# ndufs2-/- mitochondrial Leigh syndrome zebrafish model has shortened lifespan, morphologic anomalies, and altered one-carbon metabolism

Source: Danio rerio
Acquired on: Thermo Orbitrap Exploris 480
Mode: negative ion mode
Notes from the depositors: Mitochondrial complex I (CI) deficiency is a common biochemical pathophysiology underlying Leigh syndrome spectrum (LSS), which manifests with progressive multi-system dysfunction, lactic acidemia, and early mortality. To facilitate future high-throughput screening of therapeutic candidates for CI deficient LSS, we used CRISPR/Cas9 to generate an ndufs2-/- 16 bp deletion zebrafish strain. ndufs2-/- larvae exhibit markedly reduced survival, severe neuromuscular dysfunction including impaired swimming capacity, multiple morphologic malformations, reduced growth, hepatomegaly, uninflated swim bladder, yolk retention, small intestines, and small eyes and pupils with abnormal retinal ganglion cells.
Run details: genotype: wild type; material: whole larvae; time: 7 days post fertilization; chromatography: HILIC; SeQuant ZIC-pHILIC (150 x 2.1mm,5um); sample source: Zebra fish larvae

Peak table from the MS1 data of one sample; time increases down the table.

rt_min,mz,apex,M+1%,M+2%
8.65,1152.180,1.7e5,-,-
8.65,404.962,1.1e5,-,-
8.67,382.551,8.8e5,-,-
8.67,222.062,6.2e5,-,-
8.67,373.030,6.1e5,-,-
8.67,297.244,5.7e5,22,-
8.67,960.065,4.8e5,-,-
8.67,191.057,4.4e5,-,-
8.67,241.961,3.7e5,-,-
8.67,285.272,3.3e5,-,-
8.67,973.458,1.3e5,-,-
8.70,87.009,1.7e6,-,-
8.70,209.031,7.5e5,-,-
8.70,382.043,6.9e5,-,-
8.70,346.055,5.8e5,-,-
8.70,315.042,5.6e5,-,-
8.70,959.979,3.7e5,-,-
8.70,250.059,2.9e5,-,-
8.70,389.004,2.4e5,-,-
8.70,267.234,2.3e5,-,-
8.70,384.079,2.1e5,-,-
8.70,349.089,2.0e5,-,-
8.70,256.044,1.4e5,-,-
8.72,219.979,2.0e6,-,-
8.72,175.038,1.8e6,-,-
8.72,385.077,1.4e6,-,-
8.72,562.084,1.4e6,-,-
8.72,773.121,1.1e6,-,-
8.72,311.977,6.8e5,-,-
8.72,766.110,5.6e5,29,-
8.72,366.068,3.6e5,-,-
8.72,558.065,3.2e5,-,-
8.72,960.148,2.7e5,-,-
8.72,270.253,2.7e5,-,-
8.72,250.973,2.3e5,-,-
8.72,196.023,2.2e5,-,-
8.72,407.059,2.0e5,-,-
8.72,316.035,1.8e5,-,-
8.72,1006.139,1.4e5,-,-
8.72,676.066,1.2e5,-,-
8.74,115.004,1.1e6,-,-
8.74,984.157,9.3e5,-,-
8.74,112.041,8.8e5,-,-
8.74,1019.165,8.3e5,64,-
8.74,1124.684,6.5e5,-,-
8.74,298.025,6.3e5,-,-
8.74,323.029,5.4e5,-,-
8.74,604.132,5.3e5,-,-
8.74,815.168,3.9e5,-,-
8.74,226.777,3.8e5,-,-
8.74,1195.194,3.5e5,-,-
8.74,393.095,3.4e5,-,-
8.74,207.052,3.2e5,-,-
8.74,1047.800,2.8e5,-,-
8.74,1089.675,2.6e5,-,-
8.74,1152.379,2.3e5,-,-
8.74,411.070,2.3e5,-,-
8.74,1152.280,2.2e5,-,-
8.74,100.004,1.9e5,-,-
8.77,501.032,2.0e6,10,-
8.77,211.026,1.9e6,-,-
8.77,443.047,1.6e6,9,-
8.77,654.083,1.3e6,15,-
8.77,865.119,1.2e6,25,-
8.77,422.062,1.1e6,-,-
8.77,1159.692,9.7e5,75,-
8.77,1054.675,7.6e5,157,-
8.77,403.054,7.5e5,-,-
8.77,633.098,7.0e5,-,-
8.77,670.057,6.8e5,-,-
8.77,959.647,6.0e5,-,-
8.77,288.007,5.6e5,-,-
8.77,1076.156,5.5e5,-,-
8.77,271.985,5.1e5,-,-
8.77,459.021,4.9e5,-,-
8.77,881.094,4.5e5,-,-
8.77,825.127,4.1e5,-,-
8.77,1125.183,3.6e5,-,-
8.77,1065.164,3.6e5,69,-
8.77,712.068,3.1e5,-,-
8.77,1047.617,2.5e5,-,-
8.77,193.015,2.3e5,-,-
8.77,1171.184,2.2e5,-,-
8.77,714.199,2.0e5,-,-
8.77,808.630,1.6e5,-,-
8.79,158.926,1.7e6,-,-
8.79,948.656,1.3e6,71,-
8.79,200.948,7.3e5,-,-
8.79,327.952,5.4e5,-,-
8.79,102.971,3.9e5,-,-
8.79,614.091,3.9e5,-,-
8.79,1047.526,3.5e5,-,-
8.79,843.639,3.0e5,-,-
8.79,292.020,2.8e5,-,-
8.79,383.052,2.0e5,-,-
8.79,1092.129,2.0e5,-,-
8.79,168.990,1.9e5,-,-
8.79,213.150,1.8e5,-,-
8.82,247.985,1.1e6,-,-
8.82,241.218,9.8e5,-,-
8.82,352.997,9.2e5,-,-
8.82,1047.252,5.3e5,-,-
8.82,251.024,5.1e5,-,-
8.82,261.029,4.0e5,-,-
8.82,1028.148,3.8e5,-,-
8.82,261.110,2.3e5,-,-
8.82,134.048,2.2e5,-,-
8.82,523.013,2.1e5,-,-
8.82,80.964,2.0e5,-,-
8.82,96.009,1.9e5,-,-
8.82,171.020,1.8e5,-,-
8.84,333.060,1.0e6,15,-
8.84,817.112,7.6e5,22,-
8.84,344.039,4.4e5,-,-
8.84,824.178,2.7e5,-,-
8.84,356.993,2.5e5,-,-
8.84,210.021,2.4e5,-,-
8.84,246.006,1.7e5,-,-
8.84,268.050,1.7e5,-,-
8.84,255.197,1.6e5,-,-
8.84,563.070,1.5e5,-,-
8.84,491.015,1.4e5,-,-
8.84,157.051,1.4e5,-,-
8.84,151.519,1.3e5,-,-
8.86,89.025,2.1e6,-,-
8.86,202.036,9.3e5,-,-
8.86,279.019,8.6e5,-,-
8.86,126.031,4.7e5,-,-
8.86,354.994,4.7e5,-,-
8.86,210.005,3.2e5,-,-
8.86,361.018,3.0e5,-,-
8.86,221.031,2.9e5,-,-
8.86,380.027,2.7e5,-,-
8.86,108.021,2.6e5,-,-
8.86,194.013,2.1e5,-,-
8.86,222.045,2.0e5,-,-
8.86,226.020,1.7e5,-,-
8.86,481.032,1.4e5,-,-
8.86,96.976,1.3e5,-,-
8.89,322.045,1.5e6,10,-
8.89,168.991,8.2e5,-,-
8.89,177.041,6.9e5,-,-
8.89,839.094,6.0e5,-,-
8.89,193.036,4.1e5,-,-
8.89,187.025,3.8e5,-,-
8.89,225.027,2.1e5,-,-
8.89,818.594,1.9e5,-,-
8.89,219.051,1.7e5,-,-
8.89,262.094,1.6e5,-,-
8.89,103.040,1.6e5,-,-
8.89,151.520,1.5e5,-,-
8.89,855.068,1.5e5,-,-
8.89,274.141,1.4e5,-,-
8.89,222.015,1.2e5,-,-
8.91,628.058,7.0e5,30,-
8.91,348.001,6.9e5,14,-
8.91,203.068,4.3e5,-,-
8.91,730.079,3.0e5,-,-
8.91,137.025,2.8e5,-,-
8.91,644.031,2.7e5,-,-
8.91,254.035,2.1e5,-,-
8.91,558.077,1.9e5,-,-
8.91,110.036,1.7e5,-,-
8.91,635.123,1.5e5,-,-
8.91,231.028,1.5e5,-,-
8.94,227.044,1.9e6,-,-
8.94,347.040,1.6e6,12,-
8.94,519.042,1.3e6,-,-
8.94,329.988,6.4e5,-,-
8.94,617.019,3.4e5,-,-
8.94,202.073,2.9e5,-,-
8.94,345.962,2.5e5,-,-
8.94,639.002,2.2e5,-,-
8.94,606.103,1.6e5,-,-
8.94,319.038,1.5e5,-,-
8.94,270.216,1.4e5,-,-
8.94,239.202,1.3e5,-,-
8.96,99.009,2.0e6,-,-
8.96,216.929,1.3e6,-,-
8.96,145.015,1.3e6,-,-
8.96,388.066,4.4e5,-,-
8.96,342.071,3.8e5,-,-
8.96,214.997,3.7e5,-,-
8.96,237.008,3.1e5,-,-
8.96,127.004,2.9e5,-,-
8.96,122.025,2.0e5,-,-
8.96,367.973,1.6e5,-,-
8.96,447.940,1.6e5,-,-
8.96,363.038,1.5e5,-,-
8.96,124.002,1.4e5,-,-
8.96,290.089,1.2e5,-,-
8.96,327.234,1.2e5,-,-
8.96,236.979,1.2e5,-,-
8.98,174.947,1.9e6,-,-
8.98,405.983,1.5e6,-,-
8.98,237.989,1.2e6,-,-
8.98,209.013,1.1e6,-,-
8.98,402.996,5.4e5,-,-
8.98,381.044,5.4e5,-,-
8.98,252.019,4.5e5,-,-
